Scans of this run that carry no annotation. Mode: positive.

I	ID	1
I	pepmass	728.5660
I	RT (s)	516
305.2819,2
339.2887,36
390.2803,16
462.2891,2
464.3120,2
530.5382,2
587.5386,11
646.5782,2
687.4295,2
728.5573,100
END

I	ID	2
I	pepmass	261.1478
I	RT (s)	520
59.0652,16
88.1167,13
98.9756,100
99.9795,28
135.0804,16
159.0078,35
243.1116,11
END

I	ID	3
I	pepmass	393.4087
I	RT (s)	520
71.0867,2
149.0224,26
150.0261,23
151.0282,16
167.0333,4
168.0347,3
169.0415,3
280.1626,3
376.2539,3
393.4063,100
END

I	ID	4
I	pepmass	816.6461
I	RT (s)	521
184.0734,38
185.0767,4
636.6543,2
654.6660,4
675.6279,100
END

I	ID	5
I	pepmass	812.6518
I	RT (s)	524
264.2693,11
390.2744,5
421.3674,12
423.3836,12
614.6227,7
632.6328,21
650.6414,5
671.6318,10
794.6841,54
812.6600,100
END

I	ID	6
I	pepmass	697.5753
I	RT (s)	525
59.0649,9
385.4052,3
475.2917,3
526.4380,3
527.4726,3
577.5215,4
599.4965,3
639.5716,28
661.6909,3
679.6780,100
END

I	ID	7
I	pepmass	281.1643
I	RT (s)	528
121.0277,5
122.0287,3
123.0338,3
149.0228,59
150.0253,92
151.0279,100
205.0856,3
206.0873,8
207.0895,24
281.1650,26
END

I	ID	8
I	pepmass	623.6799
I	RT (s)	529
88.1134,14
536.5755,100
623.6759,53
END

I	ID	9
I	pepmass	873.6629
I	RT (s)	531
124.9996,8
184.0727,100
185.0752,37
608.4634,3
609.4674,6
870.9237,26
END

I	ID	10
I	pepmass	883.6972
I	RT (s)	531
184.0732,12
689.6403,3
711.6257,9
835.6042,7
835.6349,6
872.7086,100
873.7161,9
883.6991,27
END

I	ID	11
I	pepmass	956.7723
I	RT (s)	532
184.0736,8
872.7198,3
873.7146,14
898.7247,100
956.7723,40
END

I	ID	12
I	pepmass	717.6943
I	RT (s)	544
59.0632,5
184.0695,27
355.4317,4
368.4302,2
429.2977,5
430.3036,5
687.6821,5
699.5885,3
700.6028,76
717.6852,100
END

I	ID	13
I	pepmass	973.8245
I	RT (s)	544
184.0743,8
872.7095,100
873.7133,3
886.7272,64
973.8215,18
END

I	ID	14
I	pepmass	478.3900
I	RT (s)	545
88.1130,100
478.3894,72
END

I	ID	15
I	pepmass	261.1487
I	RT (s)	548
98.9739,100
98.9843,21
99.9767,14
140.0070,41
141.0024,31
142.0311,18
158.9936,31
159.0387,19
160.0402,29
201.0589,38
END

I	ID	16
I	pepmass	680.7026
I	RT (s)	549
439.2057,4
495.2646,20
551.3285,24
607.3886,34
622.6467,3
663.4546,100
END

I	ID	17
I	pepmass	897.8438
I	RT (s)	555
184.0751,10
207.9970,8
542.4727,7
543.4697,9
712.6376,9
714.6442,10
792.7350,66
837.6713,5
838.6331,32
897.8464,100
END

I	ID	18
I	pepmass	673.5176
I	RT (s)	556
358.3396,16
395.2970,3
575.5021,9
586.5985,8
638.6118,100
655.6413,3
656.6182,9
673.5112,35
END

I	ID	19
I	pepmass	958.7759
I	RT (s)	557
184.0727,6
301.1406,20
523.4740,3
663.4515,9
680.4787,2
680.6191,77
900.7403,100
958.7884,70
END

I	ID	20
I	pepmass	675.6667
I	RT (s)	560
360.3523,16
640.6282,100
658.6379,3
675.6662,11
END

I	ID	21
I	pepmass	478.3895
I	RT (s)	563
88.1131,100
478.3884,87
END

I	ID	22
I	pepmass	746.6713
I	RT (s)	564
59.0631,15
184.0727,47
339.2910,8
355.4090,12
361.2708,11
425.3972,44
468.5450,12
605.5556,100
711.6602,10
729.6429,29
END

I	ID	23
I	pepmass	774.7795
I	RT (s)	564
88.1133,13
184.0725,9
338.3423,7
339.2908,12
383.4410,2
395.3526,3
659.6059,3
687.6784,5
757.6520,2
774.7784,100
END

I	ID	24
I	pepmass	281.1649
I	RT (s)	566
121.0269,4
122.0321,4
123.0329,5
149.0228,65
150.0253,91
151.0281,100
205.0836,4
206.0874,9
207.0897,19
281.1625,25
END

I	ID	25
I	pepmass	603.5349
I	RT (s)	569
97.1015,1
121.1020,1
197.0834,2
247.2454,1
265.2529,1
480.5504,32
603.5328,100
END

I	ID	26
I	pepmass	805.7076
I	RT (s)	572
59.0623,7
414.2694,3
415.2666,2
480.5501,9
481.5569,3
482.5645,2
501.7006,3
606.5593,2
690.6439,22
805.6990,100
END

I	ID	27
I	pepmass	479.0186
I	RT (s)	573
88.1128,100
89.1167,19
END

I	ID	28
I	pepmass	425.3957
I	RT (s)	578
57.0738,1
85.1030,1
95.0880,1
111.1224,1
121.1020,1
283.3232,2
300.3265,10
301.3291,23
369.3895,1
425.3991,100
END

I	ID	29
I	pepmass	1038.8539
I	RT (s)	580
313.2735,9
339.2898,10
427.3052,6
577.5182,25
602.5861,12
612.5930,10
620.5959,26
638.6054,18
640.6227,15
1020.8804,100
END

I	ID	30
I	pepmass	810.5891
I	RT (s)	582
184.0717,8
264.2671,8
612.6043,5
630.6036,7
630.6322,10
751.5277,6
751.5546,8
792.6692,33
793.5593,8
810.5954,100
END

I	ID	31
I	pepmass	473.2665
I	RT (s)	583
59.0641,16
249.0742,7
305.1256,6
361.1915,11
413.2540,4
413.2750,17
414.2671,5
417.2415,6
473.2660,100
END

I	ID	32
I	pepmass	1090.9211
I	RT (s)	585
264.2683,2
628.6028,12
646.6119,12
664.6218,2
1072.9124,84
1090.9114,100
END

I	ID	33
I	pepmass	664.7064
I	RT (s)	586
284.2961,11
440.2028,5
496.2705,15
552.3330,16
606.6539,91
608.3937,24
629.6631,6
646.6151,15
647.6681,9
664.7038,100
END

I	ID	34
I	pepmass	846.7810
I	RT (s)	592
184.0726,8
547.4728,14
548.4722,41
549.4792,34
573.4871,22
574.4911,77
575.4949,100
603.5355,4
661.6105,77
829.7180,21
END

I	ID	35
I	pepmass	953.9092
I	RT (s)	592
184.0684,3
599.5348,3
792.7263,10
797.6229,4
846.5430,5
846.5762,3
848.7988,51
853.6471,3
907.7333,3
953.9062,100
END

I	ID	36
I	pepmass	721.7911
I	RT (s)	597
102.1285,11
214.1531,10
397.2773,7
508.5811,75
509.5897,22
580.5499,7
606.5507,56
620.6745,100
634.6815,9
721.7856,50
END

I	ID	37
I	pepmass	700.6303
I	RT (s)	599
143.0148,14
161.0247,2
413.3093,28
508.5809,8
509.5797,17
534.6009,2
602.5203,3
683.4907,3
683.5970,100
700.6218,57
END

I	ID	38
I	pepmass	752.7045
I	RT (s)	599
88.1142,4
339.2865,32
441.2501,8
453.4262,52
508.6005,9
509.5745,6
709.5021,18
717.6730,100
735.6942,4
752.7139,49
END

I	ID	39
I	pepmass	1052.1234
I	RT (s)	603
264.2681,5
265.2716,2
508.5791,13
614.6248,2
615.6245,4
632.6345,4
633.6370,8
1033.9200,100
1052.1339,11
END

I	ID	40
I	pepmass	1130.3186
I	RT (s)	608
221.0854,2
281.0485,3
355.0703,5
357.0630,2
429.0877,4
430.0896,3
851.7122,3
852.7114,8
1113.2899,4
1130.3142,100
END

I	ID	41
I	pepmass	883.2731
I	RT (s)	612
578.8170,19
579.8260,16
580.8298,10
581.8431,4
610.8734,9
611.8699,7
612.8925,4
613.8863,3
877.7296,8
883.2764,100
END

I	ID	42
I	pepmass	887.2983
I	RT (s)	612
59.0623,1
184.0718,1
580.8395,2
581.8370,18
582.8377,32
583.8385,2
613.8884,8
614.8937,16
615.8975,2
887.3000,100
END

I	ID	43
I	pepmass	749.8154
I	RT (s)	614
102.1279,18
634.6068,4
648.7076,100
662.7042,20
662.7285,11
731.7268,4
732.7664,8
749.8162,93
END

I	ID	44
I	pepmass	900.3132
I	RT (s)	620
577.5155,39
578.5208,85
579.5274,26
600.5057,37
601.5114,100
602.5198,21
603.5328,33
626.5234,27
883.7644,26
900.3133,73
END

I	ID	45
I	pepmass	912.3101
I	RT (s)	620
599.5024,4
607.8471,17
608.8549,18
609.8676,9
610.8779,6
611.8735,11
612.8787,8
613.8943,4
854.7369,9
912.3109,100
END

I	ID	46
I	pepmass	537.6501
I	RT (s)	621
57.0730,3
284.3313,31
285.3344,32
535.7044,5
535.7438,3
535.9058,100
END

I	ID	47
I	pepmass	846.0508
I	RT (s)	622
184.0703,27
185.0724,10
536.6128,100
537.6061,21
547.4926,8
549.5054,7
573.4854,6
575.4968,14
660.6037,12
661.6180,61
END

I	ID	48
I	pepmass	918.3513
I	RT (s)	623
611.9118,5
612.8850,33
613.8909,100
614.8987,33
615.5217,4
615.8939,11
915.4239,3
918.3505,76
END

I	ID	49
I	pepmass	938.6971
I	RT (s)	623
536.6133,13
538.6055,2
592.5373,2
641.5609,1
853.7206,8
853.7570,3
880.7460,57
921.8051,3
938.7024,100
END

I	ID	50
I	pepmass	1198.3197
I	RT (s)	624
536.6120,100
920.2923,17
920.3602,3
1198.3267,38
END

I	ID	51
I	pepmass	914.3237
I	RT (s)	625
608.8599,8
609.8663,56
610.8724,60
611.8784,51
612.8859,32
613.8919,15
614.8929,2
911.4032,2
914.3256,100
END

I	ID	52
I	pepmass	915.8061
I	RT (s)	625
609.8638,4
610.8731,38
611.8793,100
612.8851,82
613.8918,33
614.8947,4
915.8126,24
END

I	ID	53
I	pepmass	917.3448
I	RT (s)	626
610.9064,3
611.8795,24
612.8840,92
613.8903,70
614.8959,17
914.4118,4
917.3443,100
END

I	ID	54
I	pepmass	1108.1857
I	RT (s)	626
536.6115,82
681.6983,2
1089.9756,8
1090.0186,3
1108.1935,100
END

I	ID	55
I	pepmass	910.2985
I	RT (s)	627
605.8437,14
606.8478,13
607.8531,16
608.8599,13
609.8657,9
610.8735,8
611.8782,6
612.8842,4
613.8953,1
910.3002,100
END

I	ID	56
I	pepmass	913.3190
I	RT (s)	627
607.8525,2
608.8602,25
609.8674,30
610.8724,25
611.8785,17
612.8846,10
613.8899,4
913.3235,100
END

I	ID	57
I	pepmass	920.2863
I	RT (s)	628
612.8831,2
613.8900,34
614.8943,88
615.8968,100
616.9026,4
END

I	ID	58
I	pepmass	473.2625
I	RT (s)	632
59.0627,14
88.1107,8
195.1843,1
361.1982,7
413.2613,2
413.2770,16
417.2535,8
473.2660,100
END

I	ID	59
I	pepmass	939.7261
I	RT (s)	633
856.7460,1
857.7521,8
881.7557,60
939.7176,100
END

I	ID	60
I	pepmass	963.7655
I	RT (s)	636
685.4537,3
881.7545,100
963.7656,57
END

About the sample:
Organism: Mus musculus
Time: 24 weeks of age
Treatment: control diet
Strain: C57BL/6
Material: dorsal root ganglia
Title: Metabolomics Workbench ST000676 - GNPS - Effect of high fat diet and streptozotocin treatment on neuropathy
